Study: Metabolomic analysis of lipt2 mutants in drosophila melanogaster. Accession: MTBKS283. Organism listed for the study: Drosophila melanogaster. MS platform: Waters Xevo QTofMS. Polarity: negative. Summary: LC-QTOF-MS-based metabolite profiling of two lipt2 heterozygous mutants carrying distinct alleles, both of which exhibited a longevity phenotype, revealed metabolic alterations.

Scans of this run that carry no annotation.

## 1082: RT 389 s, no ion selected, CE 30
main peaks (>15%): 545.953, 506.916, 360.938, 217.010, 206.065, 184.954, 174.958, 173.018, 158.997, 156.978, 134.041, 132.973, 126.993, 126.053, 112.982, 102.955, 59.013
other peaks (<15%): 175.002, 168.838, 129.024, 128.955, 100.065, 87.009, 86.066, 85.028, 76.660, 60.015, 59.584

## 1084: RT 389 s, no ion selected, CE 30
main peaks (>15%): 354.916, 306.091, 243.983, 242.939, 216.999, 203.005, 202.964, 199.012, 180.982, 174.994, 173.014, 170.832, 168.836, 156.979, 146.932, 145.081, 145.010, 141.016, 134.025, 126.996, 116.966, 114.972, 111.003, 104.956, 102.951, 96.956, 78.957, 59.012

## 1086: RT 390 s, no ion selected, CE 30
main peaks (>15%): 282.112, 216.993, 206.065, 202.985, 180.875, 174.988, 173.007, 170.830, 158.997, 156.973, 155.926, 155.076, 146.986, 145.011, 142.963, 128.036, 127.005, 126.975, 124.039, 119.032, 112.979, 102.958, 92.947, 87.045, 87.008, 59.011
other peaks (<15%): 132.485, 128.617

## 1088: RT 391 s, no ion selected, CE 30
main peaks (>15%): 217.001, 174.995, 173.008, 156.977, 141.016, 134.052, 126.997, 121.955, 112.979, 96.967, 84.051, 71.012, 59.011
other peaks (<15%): 762.898, 584.922, 373.333, 242.954, 242.011, 202.973, 172.828, 159.958, 154.083, 153.321, 147.729, 147.221, 145.006, 129.020, 71.290

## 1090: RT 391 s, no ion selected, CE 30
main peaks (>15%): 506.928, 217.010, 202.994, 188.992, 174.987, 173.017, 156.986, 141.020, 119.030, 112.985, 102.956, 87.011, 84.043, 78.961, 59.014
other peaks (<15%): 264.923, 239.066, 180.961, 176.873, 168.846, 158.989, 157.741, 146.971, 145.017, 127.957, 116.959, 111.344, 60.017

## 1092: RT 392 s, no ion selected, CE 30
main peaks (>15%): 506.913, 217.022, 216.987, 202.985, 184.972, 174.993, 173.019, 168.835, 156.975, 141.014, 112.982, 102.944, 59.014
other peaks (<15%): 558.947, 422.919, 380.917, 318.907, 218.333, 189.808, 188.931, 179.064, 178.941, 161.969, 159.001, 145.006, 118.918, 65.226, 60.019

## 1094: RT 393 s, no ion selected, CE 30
main peaks (>15%): 256.961, 202.983, 174.989, 173.015, 156.980, 145.015, 142.964, 141.012, 112.987, 84.038, 78.958, 59.013
other peaks (<15%): 610.762, 368.244, 324.942, 311.948, 219.008, 216.996, 184.991, 180.991, 174.935, 170.825, 168.830, 162.963, 137.561, 132.974, 127.001, 102.961

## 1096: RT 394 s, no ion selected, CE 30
main peaks (>15%): 506.921, 217.003, 188.970, 173.009, 156.975, 112.985, 59.013
other peaks (<15%): 492.276, 398.925, 360.988, 346.959, 318.023, 302.861, 286.092, 263.948, 202.982, 196.877, 160.983, 158.985, 158.921, 155.954, 141.018, 129.969, 120.023, 102.958, 96.013, 87.030, 60.015

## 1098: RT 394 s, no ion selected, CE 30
main peaks (>15%): 506.900, 325.508, 217.007, 112.984, 102.955, 92.932, 60.013, 59.011
other peaks (<15%): 851.687, 188.987, 180.935, 174.981, 172.836, 172.757, 172.516, 170.966, 162.490, 160.978, 158.989, 157.049, 156.982, 155.274, 155.076, 149.235, 148.299, 141.033, 119.028, 94.920

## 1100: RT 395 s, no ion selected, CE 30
main peaks (>15%): 217.005, 173.015, 168.836, 156.974, 131.960, 112.988, 94.930, 59.013
other peaks (<15%): 529.989, 360.938, 360.833, 322.887, 290.954, 269.775, 228.630, 220.013, 203.028, 175.010, 162.914, 159.001, 150.885, 146.015, 142.963, 127.008, 111.010, 102.955, 96.991, 87.027

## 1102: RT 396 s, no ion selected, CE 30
main peaks (>15%): 506.925, 262.863, 229.072, 222.144, 217.000, 202.990, 188.962, 174.992, 173.016, 170.838, 164.911, 156.981, 155.077, 144.983, 141.012, 125.058, 119.035, 112.986, 110.997, 102.978, 98.068, 85.057, 59.014
other peaks (<15%): 143.323, 139.479, 139.217, 136.522, 134.507

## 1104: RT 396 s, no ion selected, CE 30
main peaks (>15%): 217.003, 173.013, 156.982, 145.006, 112.965, 111.016, 78.958, 59.012
other peaks (<15%): 506.899, 505.926, 253.759, 233.008, 220.987, 191.572, 179.534, 176.944, 176.666, 174.994, 164.912, 158.990, 158.909, 146.606, 146.314, 130.965, 128.955, 125.764, 102.962, 73.027
